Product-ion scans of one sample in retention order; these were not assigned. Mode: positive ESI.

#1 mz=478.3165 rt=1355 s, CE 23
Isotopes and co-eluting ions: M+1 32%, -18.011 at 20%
peakList <- data.frame(productMz = c(130.102, 88.876, 434.458, 381.916, 124.997, 155.945),
  ab = c(100, 84, 83, 81, 79, 74))

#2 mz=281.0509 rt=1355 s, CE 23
peakList <- data.frame(productMz = c(281.051, 209.753, 268.119, 61.897, 160.123),
  ab = c(100, 64, 54, 53, 50))

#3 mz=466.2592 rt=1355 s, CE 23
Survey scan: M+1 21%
peakList <- data.frame(productMz = c(256.801, 432.733, 457.000, 70.043, 266.816, 357.077, 92.069, 130.872),
  ab = c(100, 92, 85, 80, 79, 79, 74, 72))

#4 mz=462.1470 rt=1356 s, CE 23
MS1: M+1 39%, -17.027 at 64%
peakList <- data.frame(productMz = c(387.205, 201.779, 50.916, 395.909, 144.082, 320.383),
  ab = c(100, 96, 93, 88, 79, 78))

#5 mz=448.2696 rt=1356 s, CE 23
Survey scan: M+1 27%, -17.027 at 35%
peakList <- data.frame(productMz = c(133.689, 382.077, 57.606, 137.249, 351.984, 54.652, 106.296, 97.960),
  ab = c(100, 86, 81, 77, 76, 69, 67, 66))

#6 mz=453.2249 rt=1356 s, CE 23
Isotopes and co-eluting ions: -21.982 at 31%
peakList <- data.frame(productMz = c(453.225, 95.065, 114.133, 309.960, 73.969, 66.918, 282.126),
  ab = c(100, 34, 30, 29, 29, 27, 26))

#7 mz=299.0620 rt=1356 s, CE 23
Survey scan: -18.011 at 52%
peakList <- data.frame(productMz = c(299.062, 230.089, 73.042, 51.941, 99.042, 222.884),
  ab = c(100, 91, 90, 83, 79, 75))

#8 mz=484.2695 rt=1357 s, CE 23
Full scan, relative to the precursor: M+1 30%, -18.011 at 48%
peakList <- data.frame(productMz = c(367.720, 371.181, 237.915, 83.071, 67.970),
  ab = c(100, 93, 89, 76, 75))

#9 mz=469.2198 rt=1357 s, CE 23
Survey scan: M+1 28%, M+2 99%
peakList <- data.frame(productMz = c(469.219, 125.107, 215.780, 63.060),
  ab = c(100, 23, 20, 20))

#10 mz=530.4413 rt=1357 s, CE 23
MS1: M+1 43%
peakList <- data.frame(productMz = c(202.066, 79.029, 97.100, 142.101, 260.912, 278.739, 121.010, 113.043),
  ab = c(100, 49, 48, 48, 48, 48, 47, 46))

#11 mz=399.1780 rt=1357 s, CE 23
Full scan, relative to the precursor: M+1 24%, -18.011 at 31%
peakList <- data.frame(productMz = c(399.178, 202.065, 195.823, 79.989, 148.112, 139.004, 168.874, 96.004),
  ab = c(100, 2, 2, 1, 1, 1, 1, 1))

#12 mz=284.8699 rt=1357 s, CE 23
peakList <- data.frame(productMz = c(164.920, 158.127, 92.066, 60.027, 184.135, 58.975),
  ab = c(100, 67, 64, 62, 60, 59))

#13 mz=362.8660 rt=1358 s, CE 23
peakList <- data.frame(productMz = c(88.978, 141.004, 243.209, 226.891, 152.920, 178.028, 356.680),
  ab = c(100, 76, 76, 72, 68, 67, 66))

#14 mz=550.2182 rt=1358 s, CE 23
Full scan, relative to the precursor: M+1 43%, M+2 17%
peakList <- data.frame(productMz = c(117.515, 98.400, 364.461, 76.973, 61.412, 143.975, 77.901),
  ab = c(100, 98, 95, 94, 90, 83, 80))

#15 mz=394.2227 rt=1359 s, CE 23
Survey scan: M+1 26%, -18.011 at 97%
peakList <- data.frame(productMz = c(310.161, 267.850, 267.924),
  ab = c(100, 95, 87))

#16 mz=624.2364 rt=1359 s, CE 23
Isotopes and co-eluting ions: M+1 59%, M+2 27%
peakList <- data.frame(productMz = c(295.102, 239.096, 501.806, 195.108, 93.939, 316.171),
  ab = c(100, 99, 97, 91, 85, 83))

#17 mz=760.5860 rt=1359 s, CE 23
peakList <- data.frame(productMz = c(299.061, 184.073, 301.058, 431.085, 505.105, 359.030, 417.035, 429.089, 430.090, 355.070),
  ab = c(100, 99, 55, 52, 48, 38, 38, 37, 35, 33))

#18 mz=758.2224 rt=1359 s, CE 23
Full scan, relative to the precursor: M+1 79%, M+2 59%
peakList <- data.frame(productMz = c(299.062, 429.089, 503.107, 355.070, 415.037, 359.029, 281.051, 239.096, 184.073, 221.085),
  ab = c(100, 53, 46, 36, 34, 28, 24, 21, 16, 10))

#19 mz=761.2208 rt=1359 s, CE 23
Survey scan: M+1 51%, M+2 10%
peakList <- data.frame(productMz = c(184.073, 299.062, 506.107, 300.062, 167.056, 301.062, 505.106, 431.086, 509.536, 669.822),
  ab = c(100, 16, 8, 8, 8, 7, 6, 6, 6, 6))

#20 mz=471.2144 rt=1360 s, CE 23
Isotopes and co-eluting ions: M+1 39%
peakList <- data.frame(productMz = c(471.213, 414.895, 55.468, 50.282, 193.412, 63.806, 73.474, 94.920),
  ab = c(100, 20, 20, 18, 18, 17, 17, 17))

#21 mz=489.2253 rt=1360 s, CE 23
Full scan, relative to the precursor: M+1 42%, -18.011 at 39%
peakList <- data.frame(productMz = c(489.225, 416.666, 408.124, 103.141, 261.283),
  ab = c(100, 6, 6, 5, 5))

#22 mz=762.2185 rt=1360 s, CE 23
peakList <- data.frame(productMz = c(184.073, 577.518, 185.077, 299.063, 281.051, 529.957, 724.833, 111.952, 304.225, 88.978),
  ab = c(100, 21, 20, 15, 14, 12, 12, 12, 11, 10))

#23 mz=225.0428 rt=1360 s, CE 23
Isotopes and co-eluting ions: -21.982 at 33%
peakList <- data.frame(productMz = c(225.043, 65.594, 100.585, 80.482, 77.260, 91.603),
  ab = c(100, 31, 28, 28, 26, 26))

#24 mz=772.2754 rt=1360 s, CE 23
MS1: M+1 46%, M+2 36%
peakList <- data.frame(productMz = c(184.074, 80.948, 125.007, 329.173, 583.757, 578.050, 106.015, 136.024, 175.897, 139.042),
  ab = c(100, 83, 62, 59, 59, 56, 53, 51, 50, 50))

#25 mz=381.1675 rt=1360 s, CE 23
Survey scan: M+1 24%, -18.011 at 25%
peakList <- data.frame(productMz = c(381.167, 51.905, 318.164, 359.055, 105.026, 354.909, 145.111, 138.978),
  ab = c(100, 4, 4, 4, 4, 4, 4, 4))

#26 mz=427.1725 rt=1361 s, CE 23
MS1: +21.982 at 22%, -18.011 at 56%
peakList <- data.frame(productMz = c(427.172, 88.946, 227.945, 87.082),
  ab = c(100, 16, 12, 12))

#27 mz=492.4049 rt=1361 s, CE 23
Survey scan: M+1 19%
peakList <- data.frame(productMz = c(249.212, 145.149, 121.075, 125.037, 98.861, 163.203, 88.986, 59.079),
  ab = c(100, 88, 87, 86, 84, 84, 83, 82))

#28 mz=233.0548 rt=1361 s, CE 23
peakList <- data.frame(productMz = c(233.055, 164.920, 98.913, 99.956, 88.978, 230.262, 92.878, 52.911, 187.177),
  ab = c(100, 27, 16, 15, 15, 15, 14, 14, 14))

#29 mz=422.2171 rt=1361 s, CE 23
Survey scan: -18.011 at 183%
peakList <- data.frame(productMz = c(242.356, 108.165, 241.211, 95.425, 58.267, 59.416, 71.359, 121.069),
  ab = c(100, 89, 82, 81, 76, 73, 71, 70))

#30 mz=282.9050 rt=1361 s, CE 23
peakList <- data.frame(productMz = c(213.913, 227.033, 254.034),
  ab = c(100, 99, 95))

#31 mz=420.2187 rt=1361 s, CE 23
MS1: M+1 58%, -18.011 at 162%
peakList <- data.frame(productMz = c(381.213, 172.795, 167.916, 276.731),
  ab = c(100, 92, 85, 82))

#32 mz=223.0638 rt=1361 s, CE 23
peakList <- data.frame(productMz = c(223.063, 198.867, 66.078),
  ab = c(100, 18, 18))

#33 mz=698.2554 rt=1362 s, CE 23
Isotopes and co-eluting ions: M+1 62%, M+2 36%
peakList <- data.frame(productMz = c(369.120, 299.062, 221.085, 295.103, 502.667, 85.924, 552.621, 272.281, 97.069, 151.120),
  ab = c(100, 94, 75, 66, 52, 45, 44, 42, 40, 39))

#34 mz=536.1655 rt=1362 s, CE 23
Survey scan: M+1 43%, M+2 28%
peakList <- data.frame(productMz = c(503.107, 299.062, 415.038, 281.050, 142.824, 255.100, 204.162, 414.355, 177.112),
  ab = c(100, 98, 86, 71, 38, 35, 35, 34, 33))

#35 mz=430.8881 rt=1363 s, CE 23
peakList <- data.frame(productMz = c(360.030, 361.025, 416.052, 220.237, 151.009, 172.975, 70.081, 63.059, 53.991),
  ab = c(100, 94, 79, 72, 70, 68, 67, 66, 63))

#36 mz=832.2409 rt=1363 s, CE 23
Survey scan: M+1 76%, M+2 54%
peakList <- data.frame(productMz = c(355.070, 299.061, 221.085, 429.090, 239.095, 503.110, 281.051, 415.037, 189.103, 402.219),
  ab = c(100, 37, 21, 18, 14, 13, 11, 11, 8, 7))

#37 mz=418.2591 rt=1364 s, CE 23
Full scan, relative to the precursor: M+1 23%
peakList <- data.frame(productMz = c(90.895, 246.931, 70.037, 391.767, 138.046, 395.664),
  ab = c(100, 95, 88, 88, 85, 84))

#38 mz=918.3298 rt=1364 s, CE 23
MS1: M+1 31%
peakList <- data.frame(productMz = c(325.114, 684.340, 443.138, 473.362, 500.712, 257.201),
  ab = c(100, 45, 39, 39, 39, 34))

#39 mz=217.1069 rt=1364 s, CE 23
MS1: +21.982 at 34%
peakList <- data.frame(productMz = c(217.107, 89.023, 173.081),
  ab = c(100, 19, 18))

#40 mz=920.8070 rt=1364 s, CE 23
peakList <- data.frame(productMz = c(879.214, 549.742, 232.784, 351.761, 230.940),
  ab = c(100, 86, 83, 82, 81))

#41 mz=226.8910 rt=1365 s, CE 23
peakList <- data.frame(productMz = c(226.891, 106.065, 101.130, 66.981, 185.114, 116.880),
  ab = c(100, 40, 36, 36, 36, 31))

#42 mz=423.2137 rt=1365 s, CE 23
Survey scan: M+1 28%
peakList <- data.frame(productMz = c(423.214, 70.026, 215.801, 80.893),
  ab = c(100, 6, 6, 5))

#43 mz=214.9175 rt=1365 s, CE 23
peakList <- data.frame(productMz = c(65.973, 93.118, 99.069, 119.874, 208.068, 73.013, 136.975, 69.949),
  ab = c(100, 91, 90, 89, 88, 82, 80, 78))

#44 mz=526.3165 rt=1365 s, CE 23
peakList <- data.frame(productMz = c(164.920, 369.810, 356.693, 179.113, 467.873, 464.916),
  ab = c(100, 97, 87, 83, 75, 68))

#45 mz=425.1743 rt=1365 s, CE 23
peakList <- data.frame(productMz = c(425.174, 177.178, 381.456, 104.102, 183.140, 91.976, 356.847, 96.045, 407.362, 101.921),
  ab = c(100, 22, 20, 20, 20, 19, 18, 18, 18, 17))

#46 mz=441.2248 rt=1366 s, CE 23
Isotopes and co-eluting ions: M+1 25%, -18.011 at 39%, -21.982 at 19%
peakList <- data.frame(productMz = c(441.224, 70.030, 181.225, 246.104, 105.902, 342.965, 86.069, 159.994, 279.699, 86.887),
  ab = c(100, 4, 3, 3, 3, 3, 3, 3, 3, 3))

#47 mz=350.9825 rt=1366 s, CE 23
peakList <- data.frame(productMz = c(223.084, 328.367, 350.983, 189.994, 85.112),
  ab = c(100, 87, 85, 82, 81))

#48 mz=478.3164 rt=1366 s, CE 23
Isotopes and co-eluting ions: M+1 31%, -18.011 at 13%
peakList <- data.frame(productMz = c(315.390, 106.930, 317.851, 187.100, 185.786, 73.963),
  ab = c(100, 99, 94, 84, 83, 83))

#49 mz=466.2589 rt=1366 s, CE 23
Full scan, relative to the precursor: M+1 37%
peakList <- data.frame(productMz = c(428.503, 155.078, 71.081, 175.815, 155.172, 209.811),
  ab = c(100, 91, 82, 82, 81, 73))

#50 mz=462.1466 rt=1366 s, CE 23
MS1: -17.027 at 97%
peakList <- data.frame(productMz = c(120.118, 130.936, 59.951, 61.071),
  ab = c(100, 81, 78, 71))

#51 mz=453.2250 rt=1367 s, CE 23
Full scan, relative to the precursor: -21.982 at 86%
peakList <- data.frame(productMz = c(453.224, 196.909, 153.126, 69.090, 53.001, 289.776, 216.214, 246.305),
  ab = c(100, 42, 35, 34, 33, 31, 29, 28))

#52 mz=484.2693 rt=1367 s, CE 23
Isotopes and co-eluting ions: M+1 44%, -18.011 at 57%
peakList <- data.frame(productMz = c(484.275, 358.805, 65.966, 81.974, 329.114, 222.879, 105.042),
  ab = c(100, 43, 40, 40, 39, 38, 35))

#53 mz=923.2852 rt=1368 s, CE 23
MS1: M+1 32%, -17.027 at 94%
peakList <- data.frame(productMz = c(923.285, 849.514, 349.259, 709.233, 867.361, 857.888),
  ab = c(100, 6, 5, 5, 5, 5))

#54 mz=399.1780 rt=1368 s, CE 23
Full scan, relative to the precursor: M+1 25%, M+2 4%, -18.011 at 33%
peakList <- data.frame(productMz = c(399.178, 371.982, 380.244, 181.006, 230.093, 115.953, 63.041),
  ab = c(100, 2, 2, 2, 1, 1, 1))

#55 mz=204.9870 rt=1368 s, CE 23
peakList <- data.frame(productMz = c(204.987, 84.104, 69.950),
  ab = c(100, 16, 15))

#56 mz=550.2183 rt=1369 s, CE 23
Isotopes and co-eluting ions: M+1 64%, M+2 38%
peakList <- data.frame(productMz = c(513.781, 218.984, 305.782, 163.213, 415.665, 88.978),
  ab = c(100, 97, 97, 96, 95, 91))

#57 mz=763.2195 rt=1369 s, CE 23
peakList <- data.frame(productMz = c(578.525, 107.967, 126.019, 163.194, 243.183, 477.501, 517.924, 141.160, 429.772),
  ab = c(100, 88, 81, 71, 70, 70, 68, 68, 66))

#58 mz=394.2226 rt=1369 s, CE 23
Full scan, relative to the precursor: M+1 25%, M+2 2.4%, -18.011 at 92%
peakList <- data.frame(productMz = c(85.038, 140.851, 113.132),
  ab = c(100, 93, 80))

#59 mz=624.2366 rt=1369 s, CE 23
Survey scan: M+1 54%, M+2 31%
peakList <- data.frame(productMz = c(69.921, 86.880, 110.069, 90.089, 519.863, 162.103, 620.924),
  ab = c(100, 90, 90, 88, 88, 87, 85))

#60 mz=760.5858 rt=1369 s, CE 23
peakList <- data.frame(productMz = c(184.073, 299.062, 505.106, 760.586, 431.087, 301.060, 281.052, 355.071, 300.063, 357.068),
  ab = c(100, 45, 33, 25, 24, 23, 21, 19, 19, 19))

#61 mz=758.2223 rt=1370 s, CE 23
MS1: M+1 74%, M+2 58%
peakList <- data.frame(productMz = c(299.062, 429.089, 503.107, 355.070, 415.036, 281.052, 359.028, 239.095, 184.073, 167.056),
  ab = c(100, 61, 54, 39, 35, 30, 25, 20, 20, 11))

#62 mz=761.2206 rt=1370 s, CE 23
peakList <- data.frame(productMz = c(184.073, 299.061, 301.060, 300.063, 506.106, 430.090, 361.025, 431.090, 505.109, 417.033),
  ab = c(100, 16, 16, 15, 14, 11, 10, 10, 10, 9))

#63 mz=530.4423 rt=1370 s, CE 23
peakList <- data.frame(productMz = c(284.204, 196.177, 80.909, 67.945, 90.114),
  ab = c(100, 96, 92, 90, 88))

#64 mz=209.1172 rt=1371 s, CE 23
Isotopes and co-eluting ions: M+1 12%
peakList <- data.frame(productMz = c(209.117, 135.080),
  ab = c(100, 89))

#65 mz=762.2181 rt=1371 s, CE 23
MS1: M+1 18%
peakList <- data.frame(productMz = c(184.074, 577.519, 431.085, 299.062, 301.058, 164.921, 717.911, 464.898, 270.307, 187.113),
  ab = c(100, 49, 34, 31, 31, 29, 25, 25, 24, 23))

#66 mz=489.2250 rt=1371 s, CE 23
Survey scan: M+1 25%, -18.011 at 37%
peakList <- data.frame(productMz = c(489.226, 334.271, 418.996, 264.828, 334.131, 299.138, 53.969, 191.913, 146.961, 179.086),
  ab = c(100, 9, 8, 8, 7, 7, 7, 7, 7, 6))

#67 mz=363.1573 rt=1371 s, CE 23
peakList <- data.frame(productMz = c(363.158, 199.624, 92.538, 343.543, 89.434, 58.133, 162.944, 170.300, 145.285, 74.632),
  ab = c(100, 20, 19, 19, 17, 17, 17, 16, 16, 15))

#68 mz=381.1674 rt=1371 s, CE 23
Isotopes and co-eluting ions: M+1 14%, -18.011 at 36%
peakList <- data.frame(productMz = c(381.168, 70.210, 156.944, 70.171, 52.489, 127.391, 54.367, 129.327, 141.285, 151.630),
  ab = c(100, 6, 6, 6, 5, 5, 5, 5, 5, 5))

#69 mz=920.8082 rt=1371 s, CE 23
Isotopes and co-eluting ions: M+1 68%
peakList <- data.frame(productMz = c(355.032, 303.236, 187.083),
  ab = c(100, 99, 92))

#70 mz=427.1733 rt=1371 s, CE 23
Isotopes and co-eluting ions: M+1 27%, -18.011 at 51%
peakList <- data.frame(productMz = c(427.172, 149.108, 253.113, 275.918, 59.036, 287.213, 178.121),
  ab = c(100, 15, 15, 14, 14, 13, 13))

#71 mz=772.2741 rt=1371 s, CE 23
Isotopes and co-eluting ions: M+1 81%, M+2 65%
peakList <- data.frame(productMz = c(295.104, 129.933, 231.268, 98.981, 705.264, 184.073, 211.093, 596.130, 671.822, 729.126),
  ab = c(100, 82, 74, 73, 72, 72, 68, 65, 63, 60))

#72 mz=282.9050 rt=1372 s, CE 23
peakList <- data.frame(productMz = c(201.069, 51.081, 115.907),
  ab = c(100, 89, 88))

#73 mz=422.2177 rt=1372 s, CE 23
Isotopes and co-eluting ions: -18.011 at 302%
peakList <- data.frame(productMz = c(105.893, 63.023, 78.038, 211.924, 393.266, 94.997),
  ab = c(100, 98, 87, 86, 85, 84))

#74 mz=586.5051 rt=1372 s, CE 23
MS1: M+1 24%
peakList <- data.frame(productMz = c(88.077, 160.075, 112.000, 251.854, 100.057, 313.351),
  ab = c(100, 99, 99, 91, 89, 84))

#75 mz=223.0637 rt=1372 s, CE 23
peakList <- data.frame(productMz = c(223.063, 70.045, 108.915),
  ab = c(100, 20, 15))

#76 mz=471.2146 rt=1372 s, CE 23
peakList <- data.frame(productMz = c(471.215, 80.945, 423.236, 263.080),
  ab = c(100, 26, 24, 23))

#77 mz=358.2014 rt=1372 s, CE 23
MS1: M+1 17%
peakList <- data.frame(productMz = c(201.297, 72.783, 273.051, 91.163, 83.824),
  ab = c(100, 93, 90, 83, 76))

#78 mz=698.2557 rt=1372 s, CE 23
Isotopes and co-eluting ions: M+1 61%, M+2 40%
peakList <- data.frame(productMz = c(369.122, 239.095, 479.276, 295.103, 312.879, 266.964, 116.994, 330.907),
  ab = c(100, 66, 49, 48, 44, 44, 44, 41))

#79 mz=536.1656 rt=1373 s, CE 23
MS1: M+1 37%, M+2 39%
peakList <- data.frame(productMz = c(299.062, 359.031, 178.232, 281.052, 171.178, 88.125, 259.784),
  ab = c(100, 26, 24, 23, 23, 22, 22))

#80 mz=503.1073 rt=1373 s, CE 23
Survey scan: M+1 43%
peakList <- data.frame(productMz = c(299.062, 415.037, 281.052, 221.086, 252.973, 469.958, 360.404, 260.065, 400.376, 73.894),
  ab = c(100, 69, 26, 20, 19, 18, 17, 17, 17, 16))

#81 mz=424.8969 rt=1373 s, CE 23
peakList <- data.frame(productMz = c(365.671, 298.251),
  ab = c(100, 87))

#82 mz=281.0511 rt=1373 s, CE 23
peakList <- data.frame(productMz = c(89.799, 54.747, 81.382, 106.638, 50.292, 106.474),
  ab = c(100, 97, 93, 91, 90, 80))

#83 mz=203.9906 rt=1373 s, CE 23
peakList <- data.frame(productMz = c(203.990, 120.990),
  ab = c(100, 19))

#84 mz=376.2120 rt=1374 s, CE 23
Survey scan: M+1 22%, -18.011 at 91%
peakList <- data.frame(productMz = c(251.227, 88.978, 57.968, 183.076, 229.105),
  ab = c(100, 96, 86, 81, 81))

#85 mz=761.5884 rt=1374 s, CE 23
peakList <- data.frame(productMz = c(184.073, 761.591, 301.059, 431.089, 302.060, 506.106, 300.063, 299.061, 357.068, 358.067),
  ab = c(100, 31, 30, 27, 26, 25, 24, 24, 21, 19))

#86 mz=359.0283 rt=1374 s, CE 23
peakList <- data.frame(productMz = c(92.105, 333.962, 66.072, 262.837, 52.940, 85.078, 54.046, 106.096),
  ab = c(100, 93, 92, 89, 88, 88, 80, 76))

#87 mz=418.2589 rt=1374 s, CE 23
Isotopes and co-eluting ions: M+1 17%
peakList <- data.frame(productMz = c(160.878, 91.091, 246.880, 240.946, 88.897, 386.267),
  ab = c(100, 100, 89, 84, 83, 82))

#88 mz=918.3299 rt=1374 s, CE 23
peakList <- data.frame(productMz = c(325.112, 383.103, 519.082, 177.016, 254.750, 349.205),
  ab = c(100, 68, 67, 62, 60, 56))

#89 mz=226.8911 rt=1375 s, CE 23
peakList <- data.frame(productMz = c(226.891, 50.300, 225.149, 81.071, 62.795, 117.616, 87.842, 218.430, 137.631),
  ab = c(100, 44, 43, 43, 43, 40, 38, 37, 37))

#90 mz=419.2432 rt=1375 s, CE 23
peakList <- data.frame(productMz = c(202.066, 308.002, 273.846, 261.106, 371.148, 230.967),
  ab = c(100, 55, 54, 53, 51, 51))

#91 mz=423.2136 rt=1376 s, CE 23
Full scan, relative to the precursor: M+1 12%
peakList <- data.frame(productMz = c(423.214, 194.044, 277.315, 94.890),
  ab = c(100, 9, 8, 7))

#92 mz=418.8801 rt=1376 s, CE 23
peakList <- data.frame(productMz = c(255.118, 333.937, 268.784, 75.100),
  ab = c(100, 92, 89, 83))

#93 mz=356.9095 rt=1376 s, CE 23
peakList <- data.frame(productMz = c(287.007, 321.916, 126.034),
  ab = c(100, 88, 74))

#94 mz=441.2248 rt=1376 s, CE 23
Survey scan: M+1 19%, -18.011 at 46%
peakList <- data.frame(productMz = c(441.225, 135.890, 406.756, 73.895, 138.996, 281.786),
  ab = c(100, 4, 4, 4, 4, 3))

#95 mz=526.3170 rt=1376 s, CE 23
peakList <- data.frame(productMz = c(305.016, 395.009, 143.851, 523.272, 175.935, 148.102),
  ab = c(100, 91, 87, 83, 82, 81))

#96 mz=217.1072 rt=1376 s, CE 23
peakList <- data.frame(productMz = c(217.107, 115.869, 56.993),
  ab = c(100, 23, 23))

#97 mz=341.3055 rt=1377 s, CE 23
peakList <- data.frame(productMz = c(341.305, 173.096, 225.810, 157.060),
  ab = c(100, 42, 24, 24))

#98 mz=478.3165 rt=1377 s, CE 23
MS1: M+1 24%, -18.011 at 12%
peakList <- data.frame(productMz = c(88.900, 381.697, 86.112, 409.070, 114.065, 214.784, 58.955),
  ab = c(100, 99, 95, 93, 85, 82, 78))

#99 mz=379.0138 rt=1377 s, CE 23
peakList <- data.frame(productMz = c(195.380, 80.652, 125.670, 303.281),
  ab = c(100, 92, 90, 90))

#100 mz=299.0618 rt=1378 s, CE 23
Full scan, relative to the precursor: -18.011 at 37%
peakList <- data.frame(productMz = c(225.128, 229.509, 82.093, 101.659, 91.785, 66.776),
  ab = c(100, 98, 95, 92, 87, 83))

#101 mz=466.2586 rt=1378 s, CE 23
peakList <- data.frame(productMz = c(373.008, 103.848, 123.056, 394.708, 396.740, 382.894),
  ab = c(100, 85, 83, 82, 74, 73))

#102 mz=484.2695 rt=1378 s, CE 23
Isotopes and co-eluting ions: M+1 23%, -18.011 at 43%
peakList <- data.frame(productMz = c(484.274, 137.933, 410.189, 63.953, 110.998, 196.866, 67.087),
  ab = c(100, 50, 48, 45, 44, 43, 43))

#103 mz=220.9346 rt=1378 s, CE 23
peakList <- data.frame(productMz = c(90.976, 99.919),
  ab = c(100, 22))

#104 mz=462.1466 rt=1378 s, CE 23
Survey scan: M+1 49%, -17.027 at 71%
peakList <- data.frame(productMz = c(394.883, 216.232, 64.966, 344.130, 203.872, 196.184, 113.088),
  ab = c(100, 84, 83, 79, 78, 73, 72))

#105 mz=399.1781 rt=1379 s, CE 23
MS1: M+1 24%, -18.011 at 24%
peakList <- data.frame(productMz = c(399.178, 74.897, 160.841, 226.246, 120.036, 136.045, 113.947, 232.288, 181.805),
  ab = c(100, 2, 2, 2, 2, 2, 2, 1, 1))

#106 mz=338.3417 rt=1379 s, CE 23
peakList <- data.frame(productMz = c(338.342, 224.171, 132.387, 226.441, 57.107, 73.217, 71.586, 103.237, 66.455, 88.588),
  ab = c(100, 28, 26, 25, 25, 25, 24, 24, 22, 22))

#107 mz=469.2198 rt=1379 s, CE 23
peakList <- data.frame(productMz = c(469.220, 435.266, 196.109, 171.214, 221.821, 228.939, 93.029, 442.728),
  ab = c(100, 30, 28, 25, 25, 24, 24, 23))

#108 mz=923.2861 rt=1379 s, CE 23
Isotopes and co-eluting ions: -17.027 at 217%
peakList <- data.frame(productMz = c(923.285, 375.664, 339.692, 200.207),
  ab = c(100, 8, 8, 8))

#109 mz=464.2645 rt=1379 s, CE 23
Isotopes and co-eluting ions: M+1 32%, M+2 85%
peakList <- data.frame(productMz = c(50.166, 251.515, 67.557, 71.140, 93.869, 89.561, 237.634, 56.992, 67.131, 338.620),
  ab = c(100, 99, 93, 88, 88, 85, 84, 83, 80, 80))

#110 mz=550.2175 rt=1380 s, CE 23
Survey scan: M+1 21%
peakList <- data.frame(productMz = c(408.368, 105.865, 86.079, 236.279, 243.862, 294.078),
  ab = c(100, 94, 91, 90, 86, 82))

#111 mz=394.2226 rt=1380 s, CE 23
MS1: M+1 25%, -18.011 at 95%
peakList <- data.frame(productMz = c(378.803, 69.014, 230.244, 349.067, 51.989, 347.173),
  ab = c(100, 98, 94, 92, 90, 84))

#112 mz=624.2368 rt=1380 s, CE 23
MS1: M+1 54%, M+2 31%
peakList <- data.frame(productMz = c(295.103, 221.085, 439.189, 339.753, 421.221, 233.157),
  ab = c(100, 80, 76, 65, 62, 61))

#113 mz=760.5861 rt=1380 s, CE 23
peakList <- data.frame(productMz = c(299.062, 184.073, 505.106, 300.063, 431.087, 301.060, 361.026, 429.089, 239.096, 281.051),
  ab = c(100, 79, 56, 52, 51, 40, 36, 33, 30, 29))

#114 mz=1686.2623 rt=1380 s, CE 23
peakList <- data.frame(productMz = c(1049.161, 431.122, 201.799, 466.934, 169.204),
  ab = c(100, 98, 97, 86, 84))

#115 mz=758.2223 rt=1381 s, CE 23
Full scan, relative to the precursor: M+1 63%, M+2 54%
peakList <- data.frame(productMz = c(299.062, 429.089, 503.107, 355.071, 359.029, 415.037, 281.051, 239.095, 221.085, 149.045),
  ab = c(100, 51, 49, 36, 34, 32, 26, 19, 15, 13))

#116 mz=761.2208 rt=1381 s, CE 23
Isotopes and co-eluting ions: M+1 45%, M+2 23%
peakList <- data.frame(productMz = c(184.073, 299.062, 300.063, 301.060, 431.087, 90.922, 359.029, 504.105, 357.069, 281.052),
  ab = c(100, 20, 9, 7, 6, 6, 6, 6, 6, 6))

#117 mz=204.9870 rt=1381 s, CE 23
peakList <- data.frame(productMz = c(204.987, 88.978),
  ab = c(100, 20))

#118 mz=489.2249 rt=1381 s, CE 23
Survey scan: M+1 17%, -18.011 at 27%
peakList <- data.frame(productMz = c(489.225, 418.996, 400.987, 291.704, 66.881),
  ab = c(100, 9, 9, 7, 6))

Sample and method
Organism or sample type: Homo sapiens
MS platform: Thermo Orbitrap Exploris 240
Strain: HFF-hTERT fibroblasts
Treatment: HCMV infection (TB40/E-GFP)
Material: cultured fibroblast cells
Time: 48 hours post infection
Sample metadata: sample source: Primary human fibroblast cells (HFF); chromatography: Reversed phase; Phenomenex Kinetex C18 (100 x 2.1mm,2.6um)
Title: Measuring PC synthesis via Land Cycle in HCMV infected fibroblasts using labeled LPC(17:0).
